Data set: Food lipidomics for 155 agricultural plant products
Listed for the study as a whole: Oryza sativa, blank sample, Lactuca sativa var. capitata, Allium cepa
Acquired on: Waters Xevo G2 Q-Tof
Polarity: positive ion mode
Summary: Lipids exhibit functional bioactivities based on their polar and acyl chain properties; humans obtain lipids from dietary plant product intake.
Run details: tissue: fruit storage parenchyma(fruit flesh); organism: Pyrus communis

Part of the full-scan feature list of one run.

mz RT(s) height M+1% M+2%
205.087 78 1.2e3 - -
149.023 79 4.4e3 - -
316.285 79 1.5e3 - -
149.932 82 1.0e3 - -
188.957 86 1.1e3 - -
318.300 90 4.5e3 - -
319.304 92 8.5e2 - -
170.128 92 1.1e3 - -
190.957 98 9.0e2 - -
188.961 100 8.8e2 - -
147.932 101 1.1e3 - -
520.336 102 8.6e2 - -
518.335 108 1.7e3 - -
532.352 108 1.2e3 32 -
504.324 109 1.0e4 34 6
487.298 109 6.4e3 31 4
546.364 109 1.8e3 - -
545.349 109 1.9e3 - -
546.372 109 1.7e3 - -
518.352 110 1.1e3 - -
147.932 115 9.1e2 - -
496.337 116 1.1e3 - -
170.129 119 9.4e2 - -
188.959 121 8.7e2 - -
149.932 124 9.6e2 - -
149.024 125 9.7e2 - -
336.323 126 9.0e2 - -
184.073 130 1.1e3 - -
352.325 130 9.7e2 - -
624.435 130 8.8e2 23 -
566.380 131 1.8e5 32 7
588.361 131 1.4e3 - -
315.253 138 3.0e4 21 2
259.191 139 2.0e3 24 -
149.931 142 8.8e2 - -
188.961 146 8.8e2 - -
567.377 147 9.9e2 - -
149.933 148 8.8e2 - -
190.957 149 9.7e2 - -
149.930 150 9.6e2 - -
282.278 150 1.5e3 - -
600.420 150 8.9e2 - -
282.281 154 9.5e2 - -
282.277 155 1.1e3 - -
147.932 156 1.0e3 - -
149.932 161 9.7e2 - -
228.196 163 3.1e3 15 -
171.150 163 9.9e2 - -
566.382 164 8.9e2 - -
188.959 168 9.2e2 - -
147.930 168 9.2e2 - -
228.197 171 2.3e3 - -
284.300 171 9.2e2 - -
600.419 176 9.1e2 - -
147.932 177 9.5e2 - -
149.930 178 1.0e3 - -
279.156 181 1.1e3 - -
147.931 183 9.4e2 - -
413.268 187 3.4e3 - -
209.079 187 3.0e3 - -
436.342 187 2.1e3 - -
422.329 187 1.2e3 - -
429.243 187 1.1e3 - -
798.583 187 1.1e3 - -
261.147 187 1.0e3 - -
391.284 188 6.1e4 27 4
149.024 188 1.8e4 7 1
167.034 188 1.2e4 8 -
279.160 188 8.7e3 14 2
450.357 188 3.7e3 26 -
209.082 188 3.0e3 10 -
251.129 188 2.2e3 - -
191.071 188 1.4e3 - -
449.345 188 1.4e3 - -
261.152 188 1.2e3 - -
395.367 190 1.6e4 28 5
592.457 190 1.0e4 28 -
597.416 190 3.5e3 - -
1171.839 191 1.9e3 97 -
392.285 192 2.0e3 - -
598.419 192 1.7e3 - -
597.407 193 2.0e3 - -
580.459 195 1.3e3 - -
383.370 196 1.3e3 - -
188.959 196 9.2e2 - -
585.415 197 1.3e3 - -
149.025 199 1.2e3 13 -
338.342 201 2.6e4 23 3
688.491 203 9.0e2 - -
397.382 204 4.8e4 30 5
594.474 204 2.8e4 46 3
1170.922 204 3.9e3 56 31
599.430 204 3.8e3 38 -
1176.874 204 2.2e3 - -
710.474 204 1.1e3 - -
608.489 204 8.7e2 - -
710.483 205 1.1e3 - -
600.430 206 1.5e3 - -
420.318 208 8.8e2 - -
337.278 208 8.5e2 30 -
740.522 209 5.5e3 49 -
419.317 209 1.5e3 - -
568.426 209 2.2e3 36 11
569.423 211 1.0e3 - -
741.512 211 1.1e3 - -
954.618 211 3.5e3 69 30
960.569 211 1.8e3 - -
959.577 212 2.4e3 - -
573.488 212 2.1e3 51 -
833.519 213 1.9e3 66 -
850.546 213 2.1e3 50 11
190.957 213 8.7e2 - -
860.554 213 1.8e3 45 -
876.561 214 1.6e3 - -
391.358 214 1.1e3 21 -
688.489 214 8.8e2 - -
859.533 215 1.2e3 - -
147.933 215 1.2e3 - -
700.539 217 1.2e3 38 -
778.537 218 3.5e3 53 26
736.489 218 9.4e2 - -
573.490 219 9.4e2 - -
688.490 219 1.0e3 - -
714.504 219 9.3e2 - -
599.502 220 9.8e2 - -
788.546 220 1.5e3 - -
710.471 220 1.2e3 - -
784.513 220 8.9e2 20 -
732.561 221 1.6e3 - -
742.538 221 3.1e3 - -
956.632 222 2.7e4 58 23
961.583 222 3.4e3 - -
615.500 222 1.2e3 - -
779.549 222 1.0e3 - -
835.533 223 2.2e4 48 -
852.559 223 2.1e4 46 16
575.502 223 1.9e4 39 7
340.359 223 1.6e3 - -
754.545 223 1.3e3 57 73
970.645 223 9.5e2 - -
838.543 223 9.2e2 - -
430.377 225 2.8e3 - -
754.531 225 1.3e3 - -
149.024 225 8.8e2 - -
861.551 225 9.5e2 - -
714.550 226 6.2e4 44 13
696.540 226 3.0e4 44 10
552.498 226 5.5e3 - -
1429.111 226 4.1e3 59 -
534.485 226 3.7e3 - -
772.609 226 2.0e3 - -
717.539 226 1.0e3 - -
792.565 227 3.5e3 - -
1450.078 227 2.2e3 - -
737.541 227 1.4e3 - -
170.130 227 9.4e2 - -
427.379 228 7.6e3 32 -
760.513 228 1.6e3 28 -
806.570 228 1.3e3 35 -
190.959 228 9.7e2 - -
805.572 228 9.0e2 - -
780.553 230 2.3e4 49 -
575.503 230 1.2e4 - -
764.543 230 9.3e3 42 14
747.517 230 6.3e3 - -
688.492 230 1.3e3 - -
739.507 230 1.0e3 31 -
937.591 231 2.6e3 41 -
932.630 231 7.1e3 47 -
810.575 231 3.1e3 40 -
429.373 232 8.0e3 - -
730.539 232 3.9e3 - -
728.522 232 3.6e3 42 -
599.501 233 1.3e3 36 -
188.955 233 1.2e3 - -
779.551 233 8.7e2 - -
958.647 234 9.4e4 60 20
698.557 234 5.3e3 45 -
617.513 234 5.1e3 42 -
779.560 234 1.8e3 - -
769.552 234 1.6e3 32 -
680.546 234 1.2e3 52 -
963.603 235 8.5e3 62 27
577.518 235 4.8e3 43 9
837.546 235 4.6e3 - -
838.562 235 2.5e3 - -
1000.692 235 1.9e3 - -
999.675 235 1.7e3 - -
1049.519 235 1.1e3 - -
854.576 235 3.5e3 47 -
716.565 236 3.3e3 - -
427.376 236 1.1e3 - -
717.577 236 1.4e3 - -
445.367 236 1.2e3 - -
551.506 237 2.5e3 29 -
723.525 237 1.2e3 - -
756.553 239 1.9e4 49 13
794.580 239 9.7e3 55 -
714.507 239 4.9e3 - -
615.494 239 1.5e3 - -
